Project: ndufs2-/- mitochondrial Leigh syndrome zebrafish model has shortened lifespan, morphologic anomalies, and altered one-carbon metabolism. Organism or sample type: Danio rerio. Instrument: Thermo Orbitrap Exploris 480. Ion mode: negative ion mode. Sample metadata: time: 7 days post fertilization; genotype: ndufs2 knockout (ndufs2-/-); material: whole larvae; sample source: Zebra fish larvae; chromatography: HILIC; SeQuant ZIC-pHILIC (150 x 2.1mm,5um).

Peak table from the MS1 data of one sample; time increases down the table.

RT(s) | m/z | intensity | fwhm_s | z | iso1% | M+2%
159 | 764.526 | 2.6e5 | 60 | - | - | -
159 | 127.052 | 2.4e5 | 39 | - | - | -
159 | 149.906 | 2.2e5 | 13 | - | - | -
159 | 858.524 | 2.1e5 | 30 | - | - | -
159 | 247.029 | 1.4e5 | 14 | - | - | -
159 | 398.130 | 1.3e5 | 27 | - | - | -
160 | 238.997 | 1.6e6 | 57 | - | - | -
160 | 116.935 | 7.0e5 | 17 | - | - | -
160 | 308.118 | 2.5e5 | 90 | - | - | -
160 | 123.903 | 1.5e5 | 21 | - | - | -
160 | 158.871 | 1.5e5 | 21 | - | - | -
160 | 191.020 | 1.4e5 | 67 | - | - | -
160 | 127.004 | 1.4e5 | 56 | - | - | -
162 | 240.994 | 5.8e5 | 51 | - | - | -
162 | 136.943 | 5.5e5 | 49 | - | - | -
162 | 130.932 | 1.7e5 | 24 | - | - | -
162 | 207.018 | 1.7e5 | 34 | - | - | -
162 | 332.038 | 1.5e5 | 40 | - | - | -
166 | 285.272 | 2.0e5 | 109 | - | - | -
166 | 235.997 | 1.2e5 | 26 | - | - | -
167 | 240.001 | 1.5e5 | 53 | - | - | -
169 | 131.072 | 9.2e5 | 64 | - | - | -
170 | 887.591 | 4.2e5 | 94 | 1 | 57 | -
170 | 174.041 | 3.1e5 | 67 | - | - | -
170 | 494.872 | 2.1e5 | 116 | - | - | -
170 | 266.016 | 1.8e5 | 67 | - | - | -
170 | 765.530 | 1.3e5 | 16 | - | - | -
170 | 152.987 | 1.2e5 | 10 | - | - | -
172 | 102.010 | 2.7e5 | 139 | - | - | -
172 | 138.020 | 2.1e5 | 162 | - | - | -
172 | 103.015 | 1.9e5 | 103 | - | - | -
172 | 248.055 | 1.7e5 | 107 | - | - | -
172 | 493.246 | 1.3e5 | 87 | - | - | -
172 | 257.240 | 1.3e5 | 29 | - | - | -
173 | 85.030 | 4.5e5 | 60 | - | - | -
173 | 203.020 | 3.1e5 | 53 | - | - | -
173 | 139.939 | 2.1e5 | 96 | - | - | -
174 | 99.007 | 2.4e5 | 102 | - | - | -
174 | 136.949 | 1.3e5 | 61 | - | - | -
176 | 168.990 | 1.3e5 | 129 | - | - | -
